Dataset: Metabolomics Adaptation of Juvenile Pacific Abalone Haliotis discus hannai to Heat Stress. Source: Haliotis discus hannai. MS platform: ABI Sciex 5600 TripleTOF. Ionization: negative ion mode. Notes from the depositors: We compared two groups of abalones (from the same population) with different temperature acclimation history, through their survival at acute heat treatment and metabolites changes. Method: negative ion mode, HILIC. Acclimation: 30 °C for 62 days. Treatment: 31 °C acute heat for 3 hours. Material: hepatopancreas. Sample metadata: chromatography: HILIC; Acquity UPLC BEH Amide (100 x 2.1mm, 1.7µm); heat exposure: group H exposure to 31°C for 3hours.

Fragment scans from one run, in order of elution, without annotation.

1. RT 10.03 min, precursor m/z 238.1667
strong (>30%): 61.988
medium (5-30%): 63.092 96.042 114.034 126.908 129.027 148.043 152.002 160.012 174.011 175.060 176.967 177.988 181.081 205.117 220.187

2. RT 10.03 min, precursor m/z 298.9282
strong (>30%): 214.914 223.028 280.896
medium (5-30%): 43.000 59.014 61.989 94.985 96.955 119.036 122.972 123.972 196.900 221.064 232.928 239.141 262.882 266.960 282.999

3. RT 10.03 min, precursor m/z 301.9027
strong (>30%): 61.989 78.917 158.951 280.901
medium (5-30%): 42.011 43.000 44.013 61.017 80.961 94.979 96.049 96.962 104.017 124.006 136.011 138.022 139.908 155.014

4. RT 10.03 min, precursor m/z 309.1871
strong (>30%): 59.011 61.988 73.029 78.917 96.961 99.012 101.002 106.045 108.031 127.078 167.044 178.949 179.118 180.082 189.072 208.114 247.157 265.207

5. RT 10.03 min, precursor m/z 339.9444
strong (>30%): 61.988
medium (5-30%): 42.000 79.953 124.004 126.904 135.971 158.080 183.014 197.031 209.089 225.005 238.941 257.934 258.908 277.873 313.246 321.881 331.277

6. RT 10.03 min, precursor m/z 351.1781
strong (>30%): 59.026 61.990 116.925 156.064 157.013 184.987 188.939 244.900 255.233 288.887 294.901 311.165 340.202
medium (5-30%): 41.001 42.999 71.014 80.917 81.033

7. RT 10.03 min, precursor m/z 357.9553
strong (>30%): 61.989 258.923
medium (5-30%): 59.013 257.925
weak (<5%): 42.004 45.992 78.919 80.964 84.008 97.989 109.947 125.924 144.067 172.111 174.934 188.937 274.878 339.860

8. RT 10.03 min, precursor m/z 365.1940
strong (>30%): 59.018 61.990 80.917 85.071 94.979 96.958 116.929 121.027 122.977 136.040 155.047 168.068 178.977 195.051 196.008 199.955 204.917 205.040

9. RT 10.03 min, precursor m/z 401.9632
strong (>30%): 61.988 79.958 109.071 119.946 122.971 124.004 160.016 222.917 234.931 254.905 256.901 271.112 279.919 280.908 282.101 317.890 365.841 383.860

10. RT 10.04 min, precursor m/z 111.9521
strong (>30%): 79.958
medium (5-30%): 41.998
weak (<5%): 41.005 44.022 50.006

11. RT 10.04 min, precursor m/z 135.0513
strong (>30%): 76.970
medium (5-30%): 40.017 42.000 50.005 59.969 60.990 61.988 64.006 66.011 74.992 75.961 79.956 92.025 93.034 94.985 98.954 99.933 118.943

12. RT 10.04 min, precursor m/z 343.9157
strong (>30%): 61.989 258.923 283.263 284.274
medium (5-30%): 45.992 59.015 79.953 80.919 82.065 82.990 94.984 96.966 100.944 101.059 106.043 210.024 224.087 281.957

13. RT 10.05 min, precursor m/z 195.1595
strong (>30%): 158.921 159.893 176.898
medium (5-30%): 65.048 66.016 75.013 75.961 76.968 79.958 83.049 83.931 85.007 94.981 96.976 99.930 109.047 116.930 132.871

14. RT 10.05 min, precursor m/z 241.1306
strong (>30%): 43.000 93.016 96.969 108.041 124.004 134.907 143.079 151.007 159.884 176.889 184.000 213.033 225.028
medium (5-30%): 41.997 59.966 71.056 74.988 76.994

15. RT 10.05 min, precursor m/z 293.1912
strong (>30%): 220.149 221.153 236.104
medium (5-30%): 61.990 71.012 77.041 78.918 96.956 119.020 130.998 133.984 138.972 150.028 192.105 214.903 217.035 218.050 232.934

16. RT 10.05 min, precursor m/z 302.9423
strong (>30%): 41.999 59.013 61.988 79.961 99.044 119.013 122.975 135.029 139.073 140.995 154.947 156.916 177.096 178.977 220.147 221.162 284.957 293.173

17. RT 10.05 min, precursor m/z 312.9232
strong (>30%): 74.991 91.020 258.921
medium (5-30%): 41.998 61.993 66.004 79.956 80.917 94.981 99.025 172.006 185.011 214.926 223.030 232.863 240.909 276.878 294.913

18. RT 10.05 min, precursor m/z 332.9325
strong (>30%): 258.921
medium (5-30%): 59.015 61.987 74.985 80.917 158.998 188.935 200.962 214.916 218.013 221.030 232.930 234.920 240.920 260.924 261.046 296.866 313.161

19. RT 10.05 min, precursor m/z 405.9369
strong (>30%): 61.990 66.037 78.919 79.958 95.982 115.077 122.978 124.003 138.027 143.089 146.996 157.082 234.079 257.911 258.928 302.892 320.843 387.929

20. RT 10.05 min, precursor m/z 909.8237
strong (>30%): 59.017 61.988 94.922 119.943 146.973 162.933 343.884 412.154 551.965 618.762 638.990 673.763 831.826 848.670 855.693 873.723 891.667 891.865

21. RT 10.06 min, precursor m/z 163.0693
strong (>30%): 60.994 61.989 68.019 69.013 76.970 78.918 89.045 90.005 91.040 109.943 117.035 119.015 120.043 135.948

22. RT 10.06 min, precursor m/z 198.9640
strong (>30%): 43.001 59.011 76.968 93.030 119.023 135.055 180.985
medium (5-30%): 41.998 55.018 66.032 68.998 79.018 79.963 81.033 85.070 95.051 95.956 96.985

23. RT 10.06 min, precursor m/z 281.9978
strong (>30%): 41.999 237.993
medium (5-30%): 43.001 59.016 60.016 61.988 82.028 82.961 96.958 108.013 110.021 116.928 124.000 127.016 131.936 140.072 150.038 150.947

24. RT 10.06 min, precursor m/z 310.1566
strong (>30%): 42.000 59.016 61.989 69.034 70.028 72.017 96.956 97.063 122.036 124.011 144.030 151.076 180.090 190.096 207.108 208.110 223.158 248.074

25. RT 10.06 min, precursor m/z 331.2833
strong (>30%): 258.919 313.249
medium (5-30%): 59.018 60.972 61.987 76.969 149.016 157.045 188.949 214.920 221.132 232.921 236.106 240.903 259.073 271.084
weak (<5%): 41.999 42.999

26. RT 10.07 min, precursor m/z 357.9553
strong (>30%): 61.988
medium (5-30%): 258.921 339.865
weak (<5%): 45.996 59.016 60.016 60.998 70.929 124.004 232.904 240.920 257.932 259.885 279.912 296.124 314.867 321.911 331.280

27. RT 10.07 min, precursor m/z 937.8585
strong (>30%): 59.015 61.988 111.040 139.053 146.966 157.052 162.933 258.912 288.145 340.230 385.066 425.873 468.871 469.126 532.492 901.586 901.771 919.843

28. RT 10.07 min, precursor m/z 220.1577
strong (>30%): 61.989 124.011 205.129
medium (5-30%): 59.016 65.012 97.068 109.041 148.051 152.035 176.943 184.007 189.090 190.104 204.124 207.930

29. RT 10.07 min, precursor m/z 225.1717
strong (>30%): 83.049
medium (5-30%): 42.001 53.038 59.013 61.988 74.994 81.034 118.039 118.989 125.069 149.005 207.152
weak (<5%): 43.002 58.032 70.034 107.055 108.040 111.005

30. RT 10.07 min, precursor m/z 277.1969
strong (>30%): 240.911 258.914
medium (5-30%): 42.998 61.987 196.967 214.918 248.961
weak (<5%): 40.020 59.013 80.961 83.053 125.022 215.908 217.045 222.982 233.157 235.970 236.999
